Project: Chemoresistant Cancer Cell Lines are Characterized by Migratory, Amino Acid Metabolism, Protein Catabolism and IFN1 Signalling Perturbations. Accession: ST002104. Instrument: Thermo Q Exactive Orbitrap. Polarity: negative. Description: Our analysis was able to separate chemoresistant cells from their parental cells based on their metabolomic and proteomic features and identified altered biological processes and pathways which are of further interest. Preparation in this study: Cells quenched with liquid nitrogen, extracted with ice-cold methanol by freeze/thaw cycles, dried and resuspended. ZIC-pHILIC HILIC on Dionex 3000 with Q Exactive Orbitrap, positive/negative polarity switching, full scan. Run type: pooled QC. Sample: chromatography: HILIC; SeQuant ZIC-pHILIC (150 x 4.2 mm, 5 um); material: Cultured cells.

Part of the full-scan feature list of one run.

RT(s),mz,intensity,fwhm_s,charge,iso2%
903,337.0624,1.4e6,8,-,-
903,359.0437,1.3e6,8,-,-
903,453.9922,8.1e5,7,-,-
903,476.9581,7.8e5,9,-,-
903,627.8691,7.7e5,11,-,-
903,457.8211,7.3e5,11,-,-
903,454.9770,6.5e5,8,-,-
903,534.9178,6.1e5,9,-,-
903,446.8834,5.5e5,19,-,-
903,488.9856,4.5e5,8,-,-
903,132.9151,3.9e5,12,-,-
904,263.9596,2.0e6,12,-,-
904,321.9183,1.5e6,11,-,-
904,323.9372,1.4e6,12,-,-
904,381.8957,1.2e6,15,-,-
904,511.9514,1.2e6,8,-,-
904,507.8227,1.1e6,13,-,-
904,417.0024,1.1e6,7,-,-
904,403.8558,1.0e6,13,-,-
904,313.0003,8.2e5,15,-,-
904,592.8766,7.4e5,9,-,-
904,287.9390,7.1e5,10,-,-
904,650.8352,6.8e5,7,-,-
904,272.0535,6.6e5,8,-,-
904,370.0724,6.4e5,11,-,-
904,197.0219,6.3e5,24,-,-
904,431.8985,5.8e5,12,-,-
904,617.7261,5.5e5,7,-,-
904,323.9168,5.4e5,11,-,-
904,160.8417,3.3e6,5,-,-
904,162.8388,3.2e6,5,-,-
904,195.8106,2.9e6,5,-,-
904,401.8580,2.3e6,13,-,-
904,315.0805,1.9e6,9,-,-
904,319.9211,1.4e6,11,-,-
904,345.8974,1.3e6,12,-,-
904,474.9614,1.3e6,9,-,-
904,325.9339,1.1e6,9,-,-
904,459.8178,9.8e5,12,-,-
904,447.8675,9.2e5,15,-,-
904,267.9754,8.6e5,11,-,-
904,441.8516,8.5e5,15,-,-
904,532.9214,7.9e5,8,-,-
904,565.7826,7.8e5,14,-,-
904,623.7417,7.1e5,13,-,-
904,499.8108,6.8e5,13,-,-
904,223.7978,6.7e5,26,-,-
904,461.8152,6.4e5,13,-,-
904,452.9796,6.1e5,8,-,-
904,557.7694,5.7e5,10,-,-
904,519.7732,5.4e5,15,-,-
904,590.8803,4.8e5,7,-,-
904,489.8581,4.6e5,7,-,-
904,385.8893,3.7e5,9,-,-
905,331.9503,2.1e6,12,-,-
905,146.0579,1.2e6,13,-,-
905,371.9426,1.1e6,11,-,-
905,449.8647,9.7e5,12,-,-
905,517.7777,9.0e5,16,-,-
905,505.8263,7.3e5,15,-,-
905,146.0299,7.2e5,8,-,-
905,152.0594,7.2e5,12,-,-
905,252.0099,6.5e5,8,-,-
905,575.7351,6.1e5,11,-,-
905,555.8295,5.4e5,7,-,-
905,419.9486,5.4e5,10,-,-
905,559.7666,5.2e5,8,-,-
905,497.8124,4.9e5,13,-,-
905,563.7851,4.7e5,10,-,-
905,497.8707,3.9e5,5,-,-
905,373.9401,3.7e5,9,-,-
906,273.9917,3.5e6,12,-,-
906,313.9842,1.7e6,12,-,-
906,389.9083,1.5e6,12,-,-
906,171.0061,1.3e6,10,-,-
906,383.8923,1.2e6,11,-,-
906,437.9140,1.1e6,9,-,-
906,391.9067,9.2e5,16,-,-
906,439.8543,8.1e5,14,-,-
906,567.7792,7.8e5,8,-,-
906,390.9226,5.6e5,9,-,-
906,357.9738,5.5e5,10,-,-
906,547.8178,5.2e5,7,-,-
906,96.9757,4.8e5,29,-,-
906,542.6255,4.6e5,5,-,-
906,601.7590,4.2e5,6,-,-
907,379.9555,1.0e6,11,-,-
907,429.9013,6.7e5,13,-,-
907,553.8330,6.2e5,8,-,-
907,495.8733,6.0e5,15,-,-
907,501.8090,5.5e5,15,-,-
907,625.7382,4.7e5,8,-,-
907,485.9201,4.4e5,7,-,-
907,509.8209,4.3e5,8,-,-
907,681.6998,3.8e5,7,-,-
908,239.1229,7.3e5,47,-,-
908,117.9674,4.8e5,45,-,-
908,729.7080,4.6e5,6,-,-
909,182.0432,1.1e6,11,-,-
909,283.2639,3.9e5,10,-,-
